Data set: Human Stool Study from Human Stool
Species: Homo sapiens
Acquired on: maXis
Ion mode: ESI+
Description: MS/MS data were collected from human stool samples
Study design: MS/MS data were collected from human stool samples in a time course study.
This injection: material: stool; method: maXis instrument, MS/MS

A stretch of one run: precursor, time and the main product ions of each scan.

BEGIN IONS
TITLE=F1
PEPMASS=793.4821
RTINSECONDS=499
82.0613 7
119.0872 6
155.0677 10
194.1131 12
199.1785 6
253.1245 6
254.1628 7
261.1518 6
269.1056 7
270.9282 7
276.1124 6
281.1291 6
292.2282 6
377.2213 6
377.2657 13
378.1351 7
379.2845 20
401.2565 6
427.1730 6
429.2291 6
435.2636 16
435.7984 6
437.1949 100
437.2819 7
438.1959 39
439.1960 12
445.2647 6
453.1555 6
462.6621 6
473.3652 10
505.1631 6
511.2414 6
555.3943 6
581.7311 6
674.9158 6
675.2980 6
END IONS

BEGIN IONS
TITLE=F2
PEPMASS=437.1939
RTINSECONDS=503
109.1028 6
119.0858 6
121.1043 5
136.0737 4
138.0191 4
147.1319 4
159.1132 6
161.1320 5
162.1362 4
179.9720 4
190.0806 4
197.1080 4
205.1601 4
215.1761 6
237.2068 4
262.1631 4
295.1499 6
299.2553 11
303.1171 6
317.8328 4
321.1564 4
333.2426 9
335.2517 4
357.2377 5
357.2773 5
358.2903 4
375.2477 10
377.2544 4
383.3254 9
401.3387 5
411.1991 4
427.1794 4
429.2140 4
434.2504 6
435.2715 71
437.1924 100
END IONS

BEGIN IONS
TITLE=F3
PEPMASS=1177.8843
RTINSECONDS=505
195.1369 2
339.2693 7
340.2690 3
357.2785 100
358.2816 28
359.2849 4
375.2894 19
376.2921 5
393.2987 3
767.5804 3
785.5901 11
786.5969 6
END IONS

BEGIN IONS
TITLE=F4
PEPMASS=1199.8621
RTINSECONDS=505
155.0709 4
413.2674 9
414.2661 3
415.2810 100
416.2847 29
417.2897 4
433.2932 14
434.2975 5
807.5756 16
808.5778 8
809.5803 4
END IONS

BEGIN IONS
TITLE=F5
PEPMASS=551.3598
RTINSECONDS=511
120.0864 5
124.0798 4
136.1112 27
137.1125 5
140.0700 5
159.1180 5
160.1028 5
161.1281 7
165.0893 11
166.0878 5
180.1024 100
180.1379 7
181.1074 6
198.1393 5
214.1342 4
227.1040 4
243.2020 4
255.1401 5
259.1776 24
262.1344 4
301.1939 10
347.9118 4
349.2776 6
355.2607 6
357.1149 4
358.1685 5
413.2491 6
426.2694 5
427.2757 7
429.2384 5
431.2475 6
452.4243 4
472.7777 4
516.3878 4
549.3137 4
549.3685 5
END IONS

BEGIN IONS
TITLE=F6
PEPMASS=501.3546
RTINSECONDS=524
107.0851 10
107.9632 21
109.0814 13
119.0937 14
143.0901 13
149.1375 11
163.0334 11
165.0957 10
175.1146 11
180.9279 10
182.0794 10
189.1773 11
193.0877 12
212.1471 12
216.0327 11
233.0068 11
246.1118 11
247.0972 14
247.1638 11
269.1772 11
334.2302 16
335.1866 13
337.2616 17
337.4138 11
353.0653 11
359.1683 11
375.0144 13
410.1983 16
416.2767 11
431.2606 12
456.3514 12
463.2863 11
467.3039 11
485.3607 16
499.3471 13
501.3533 100
END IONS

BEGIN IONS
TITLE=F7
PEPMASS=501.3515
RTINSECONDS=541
116.0741 15
126.0895 12
135.0854 16
155.0748 13
164.0019 11
173.0350 11
173.8596 13
183.0840 11
184.0720 14
191.1590 11
203.0772 11
204.0925 11
205.0933 14
210.9647 11
214.9124 12
215.1368 19
226.1193 12
231.1325 11
243.0561 13
248.9139 12
273.1805 11
290.1456 11
297.0699 12
314.2954 11
337.1001 12
337.2634 13
348.2230 12
357.2460 11
375.1647 13
413.3311 12
435.2509 11
485.2070 20
489.1151 13
499.3345 22
499.3763 24
501.3524 100
END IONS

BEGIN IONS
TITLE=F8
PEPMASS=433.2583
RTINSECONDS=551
97.0653 12
119.0862 18
121.1021 12
129.0758 11
133.1016 13
135.0845 17
139.0582 11
142.9384 11
145.1027 19
147.1178 11
150.0520 14
152.0797 11
152.9389 11
160.1030 17
165.0960 14
175.1079 18
177.1198 11
185.1304 12
189.1252 22
207.1456 14
215.0732 11
232.1798 11
252.1930 13
257.0872 11
260.1271 11
265.2171 18
269.1844 14
273.2182 18
288.2417 11
295.2404 15
313.3137 11
319.1673 11
366.2712 11
371.2203 16
389.3461 13
433.2556 100
END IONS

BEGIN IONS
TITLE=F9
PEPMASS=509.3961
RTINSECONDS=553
100.9316 14
104.1082 18
112.0789 27
114.0951 42
118.0878 13
121.0998 13
124.9934 13
126.0294 14
130.0477 17
132.0666 33
137.0961 16
140.0043 13
160.0940 14
185.1310 46
189.1230 23
190.1263 14
213.1433 14
221.1310 13
229.1213 18
231.1362 100
232.1372 19
249.1057 13
259.1661 13
265.1501 13
277.1543 14
279.1401 14
285.2540 13
308.1174 13
326.0685 14
329.2060 15
364.3199 15
392.3538 27
411.3661 13
438.8004 16
506.4089 18
507.3431 13
END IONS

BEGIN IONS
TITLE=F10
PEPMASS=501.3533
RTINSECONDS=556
103.0634 11
105.0770 10
112.1251 10
127.0042 10
131.0942 10
138.0706 13
149.1304 10
160.0777 10
163.1428 10
164.1548 11
186.0809 13
191.1486 12
223.1582 10
224.0919 10
230.1245 10
247.1517 11
249.1590 10
268.0699 10
277.1772 11
302.1589 10
305.0127 12
311.0866 10
313.2767 11
320.8810 11
327.2431 11
336.2688 11
337.2790 16
342.2292 11
354.1311 10
406.7746 12
407.3401 10
415.3322 10
441.3019 10
486.3193 11
499.3714 49
501.3547 100
END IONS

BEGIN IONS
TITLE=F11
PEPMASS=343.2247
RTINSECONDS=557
45.0286 8
87.9412 8
103.0532 7
104.0666 7
104.1051 8
131.0545 7
133.0600 6
133.1042 8
136.0505 8
145.1064 14
148.0012 8
149.1245 7
157.0613 7
163.0780 7
167.9557 7
175.1435 6
189.0160 6
190.1272 8
198.0803 7
204.0215 9
205.0164 6
209.1008 7
211.1119 7
212.0660 7
213.0543 6
237.1516 6
249.1334 7
258.8425 7
283.2643 6
285.1762 8
287.9084 6
311.1908 6
318.9074 6
340.1229 9
341.2157 8
343.2238 100
END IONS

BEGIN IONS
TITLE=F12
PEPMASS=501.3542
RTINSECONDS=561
119.0837 8
126.1029 7
131.9686 7
147.0809 8
149.0987 8
151.0956 7
153.1304 9
154.9263 8
170.9833 9
171.1185 7
188.9287 8
191.1207 7
191.1427 9
194.9965 7
204.1465 8
223.0601 7
224.0941 7
246.0714 9
250.0568 7
291.2335 9
313.2835 10
313.3377 7
316.1059 8
337.2730 8
339.2856 8
415.3243 14
418.1989 7
445.2607 12
459.2407 11
460.2667 7
481.2802 7
483.3696 11
485.2980 7
499.3767 29
499.4467 10
501.3530 100
END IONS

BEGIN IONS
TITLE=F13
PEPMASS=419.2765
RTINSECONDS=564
113.0740 10
124.0753 8
161.1346 10
162.0676 8
165.0865 10
168.0972 10
169.1245 9
173.0922 8
174.1320 11
175.1091 9
177.0858 9
178.0920 11
186.1355 12
191.1086 9
199.1473 11
223.8619 9
225.1694 8
232.0941 13
236.0842 18
238.1686 9
243.1427 9
253.1809 9
317.1876 12
317.2590 9
318.1477 9
344.1615 9
351.2371 9
353.1695 10
359.2586 20
360.2574 11
370.2253 9
375.2487 9
402.3197 11
415.2117 9
417.2514 13
419.2751 100
END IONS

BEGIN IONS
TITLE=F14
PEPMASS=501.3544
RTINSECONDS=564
58.8986 6
106.9678 7
109.1061 7
116.0717 7
136.1199 6
144.9554 7
149.0620 7
171.1156 6
177.9932 7
184.0009 6
191.1863 6
196.1182 7
198.9779 6
202.0152 7
213.8439 6
216.1026 7
228.9764 7
231.1351 6
249.1612 6
250.1632 7
266.2789 6
267.1554 7
302.0717 7
325.2675 6
341.2324 6
363.2255 6
381.1671 7
383.3240 6
398.3108 6
418.7592 8
433.2370 6
463.1262 6
498.3790 7
499.3339 15
499.3723 23
501.3527 100
END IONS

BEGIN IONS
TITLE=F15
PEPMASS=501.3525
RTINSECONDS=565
107.0846 8
119.0491 8
120.0826 8
122.0619 8
135.1144 9
136.0944 8
141.0170 8
149.0038 10
151.1442 8
161.0999 9
164.1544 9
189.1251 11
198.1836 9
202.0177 13
210.1856 8
218.1294 10
224.0834 11
227.0631 8
235.1749 8
290.1891 8
293.1323 8
295.1402 8
321.2505 9
327.1855 12
331.1661 8
344.2169 8
358.2803 9
360.1857 8
441.3509 9
444.2495 8
445.2752 11
459.2511 11
499.3637 15
499.3790 20
499.4369 10
501.3541 100
END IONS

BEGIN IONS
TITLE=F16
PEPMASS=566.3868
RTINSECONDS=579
64.0656 4
106.0488 3
107.0933 3
120.0804 3
123.0389 3
125.1202 4
137.1017 6
146.0666 6
151.0749 9
161.1302 4
165.0912 100
166.0954 13
167.0990 3
175.0828 5
179.0024 3
191.1060 8
205.1232 7
206.1248 3
207.1563 4
212.9438 3
232.1577 4
247.0011 4
275.2737 5
288.1614 4
293.2102 17
294.2085 10
295.2115 4
301.2294 4
334.1608 4
347.1513 5
371.2922 3
408.1458 4
415.2725 4
427.3573 25
428.3534 7
469.2089 4
END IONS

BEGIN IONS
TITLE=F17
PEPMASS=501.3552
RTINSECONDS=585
94.0726 10
95.0371 9
95.0874 8
97.1022 10
120.0935 10
125.0024 9
125.0980 9
131.0885 9
133.0644 8
151.1564 9
155.0300 8
168.0818 9
185.0713 9
187.1512 9
188.9721 9
196.8789 8
214.1347 9
220.0536 10
225.2202 8
228.1651 8
232.1032 8
238.2208 8
253.0260 11
256.1914 8
292.2142 9
298.2457 8
302.2134 9
314.2837 10
338.2721 9
352.1841 8
353.2443 9
406.1444 8
412.1593 11
443.3367 8
499.3338 22
501.3503 100
END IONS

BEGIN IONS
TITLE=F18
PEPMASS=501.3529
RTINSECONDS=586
109.0999 7
111.0854 7
136.0735 8
153.0908 7
157.1035 7
165.1287 7
178.0251 7
208.0952 7
212.1454 7
217.0534 7
238.1871 8
245.1520 8
259.1685 8
278.0775 8
302.1409 9
306.2734 7
308.1723 7
308.7867 9
313.2985 9
325.2111 10
337.2747 13
362.3621 8
379.1751 10
383.2112 9
397.2568 7
416.2551 7
442.4332 7
443.2447 10
469.4028 7
482.1583 7
482.7433 9
483.3384 7
498.4124 7
499.2783 7
499.3633 26
501.3560 100
END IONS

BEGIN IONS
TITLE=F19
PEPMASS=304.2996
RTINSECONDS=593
95.0876 14
105.0718 34
108.0913 13
119.0885 13
121.1049 24
129.0755 14
131.0955 12
133.0624 12
135.1171 24
142.0744 15
159.1132 13
163.1469 19
171.0119 22
171.1169 29
173.1265 22
175.1451 16
177.1274 12
185.1338 12
199.1453 12
208.0990 16
212.0228 13
216.1147 12
223.0957 15
227.1877 20
228.1144 13
229.1604 13
237.1181 13
238.1361 18
243.1728 21
245.0995 13
252.1230 13
270.1011 13
271.2087 14
286.8201 15
302.3042 15
304.2995 100
END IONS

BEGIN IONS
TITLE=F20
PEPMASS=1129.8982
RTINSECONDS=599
149.1328 3
163.1490 3
169.1220 3
177.1634 3
195.1376 4
209.1536 3
223.1687 3
245.2248 3
249.1846 3
263.1996 3
277.2157 2
323.2728 4
341.2835 13
342.2853 3
359.2952 100
360.2976 25
361.2998 3
END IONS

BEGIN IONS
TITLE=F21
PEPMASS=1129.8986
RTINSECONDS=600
135.1179 3
149.1333 4
163.1485 4
169.1226 3
177.1637 4
195.1373 4
205.1951 3
209.1521 4
223.1689 4
237.1854 3
245.2262 4
249.1854 4
263.2011 4
277.2147 3
323.2734 5
324.2754 2
341.2834 16
342.2856 3
359.2944 100
360.2974 28
361.3010 4
699.5715 2
END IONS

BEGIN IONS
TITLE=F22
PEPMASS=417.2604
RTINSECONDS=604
93.0690 8
105.1460 9
107.0869 8
109.0958 9
109.1124 9
119.0828 23
121.0670 9
131.0840 8
133.1019 18
135.1161 14
146.1078 10
147.1166 18
152.0831 9
152.1773 8
161.1302 10
165.0917 12
175.1460 9
177.0981 14
191.1073 22
201.1608 8
205.1216 9
215.1764 11
221.1535 8
235.9694 9
244.2069 11
267.1979 8
277.2098 8
286.1872 9
288.2388 9
301.1398 18
315.2303 13
339.2316 17
341.1776 9
395.7327 10
399.3231 9
417.2588 100
END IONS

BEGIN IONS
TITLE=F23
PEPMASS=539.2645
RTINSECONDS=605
105.0727 5
114.0930 5
120.0914 5
122.0291 6
123.1162 5
143.0068 7
146.8691 5
147.0788 9
155.0375 5
157.1035 5
167.0074 5
178.0702 5
197.1413 5
204.9423 5
215.0491 5
217.1530 5
262.1499 5
281.0788 5
301.1432 10
308.2805 5
310.2661 6
315.1414 5
337.1982 5
359.1493 5
359.2472 5
360.2991 5
391.2809 5
397.2410 7
397.6726 5
398.2436 5
451.2191 7
472.3705 5
480.2554 7
488.1962 5
510.2324 5
539.2642 100
END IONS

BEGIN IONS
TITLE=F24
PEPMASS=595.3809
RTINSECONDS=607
133.0876 4
149.0267 8
159.1182 4
166.0805 6
178.0864 4
180.1047 10
181.1061 4
196.1269 4
206.0852 5
210.1312 5
219.1026 4
241.0460 4
250.1636 5
270.2448 5
279.2375 6
285.1662 5
299.1374 11
300.1399 8
301.1431 48
302.1418 18
313.1579 5
315.2256 6
317.2159 12
319.2232 100
320.2250 18
321.1865 7
321.2458 6
333.2354 4
335.1836 6
351.1595 5
353.2000 6
471.3650 5
509.2610 5
517.3849 7
579.4227 4
595.3812 93
END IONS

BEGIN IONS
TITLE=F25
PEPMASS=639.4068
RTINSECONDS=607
159.1132 11
166.0959 6
196.1214 5
199.0972 8
201.1217 5
204.9767 5
246.1556 6
257.1345 5
284.1031 6
293.2111 6
315.2388 6
319.2267 32
320.2272 14
331.1848 6
341.2025 20
341.2462 12
345.2402 8
347.2112 10
348.2877 5
359.3012 8
361.1906 7
361.2668 6
363.2102 17
365.2782 8
391.8950 5
394.2714 6
397.1738 6
447.8145 6
468.3188 5
471.1838 5
510.2914 5
553.2838 6
607.3743 6
615.2745 6
635.5132 5
639.4077 100
END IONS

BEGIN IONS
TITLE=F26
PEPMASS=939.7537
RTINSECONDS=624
339.2199 25
340.2240 4
357.2309 35
358.2328 6
375.2409 16
376.2453 3
639.4871 100
640.4888 43
641.4926 10
642.4863 3
END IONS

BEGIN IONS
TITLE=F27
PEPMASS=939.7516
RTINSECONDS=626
339.2206 21
340.2258 4
357.2321 42
358.2355 7
375.2415 16
376.2460 3
639.4880 100
640.4912 39
641.4922 8
END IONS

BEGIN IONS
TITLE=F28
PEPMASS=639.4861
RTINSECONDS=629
113.9763 4
128.0049 4
163.1474 7
171.1105 4
264.2170 4
321.2089 25
322.2153 5
323.2560 21
324.2592 7
326.3692 4
327.2280 4
333.2024 4
335.2527 7
336.1266 5
337.2003 5
337.2321 7
337.2712 14
338.2716 9
339.2184 100
339.2848 4
340.2220 12
341.2151 8
343.2207 17
355.2134 5
356.2191 4
357.2326 87
358.2327 29
359.2303 7
361.2226 4
369.1631 4
375.2435 34
375.2979 4
376.2445 12
440.7166 4
491.2666 4
639.4864 20
END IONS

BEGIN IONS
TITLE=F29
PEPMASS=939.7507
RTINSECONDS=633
321.2061 2
337.2007 4
338.2111 3
339.2196 21
340.2243 4
343.2223 16
345.2343 3
355.2177 15
356.2205 2
357.2313 38
358.2370 8
373.2229 11
374.2309 5
375.2427 13
376.2429 6
635.4525 2
637.4698 31
638.4738 17
639.4857 100
640.4882 43
641.4896 12
END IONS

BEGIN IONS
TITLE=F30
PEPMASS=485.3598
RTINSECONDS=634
98.9891 2
135.1188 2
155.0130 7
173.0231 2
175.1498 2
180.1047 2
183.0838 2
187.0719 2
187.8862 2
203.0685 2
209.0978 2
227.1814 2
229.0368 2
247.2480 2
260.0846 2
260.2064 2
313.2738 4
319.2565 2
320.2468 2
321.2756 22
321.3398 2
322.2772 8
337.1960 2
338.1955 2
354.3511 2
373.2840 2
383.1997 2
384.1108 2
395.2606 2
439.2740 2
446.9983 2
449.2832 2
478.9296 2
480.6639 2
483.3554 2
485.3588 100
END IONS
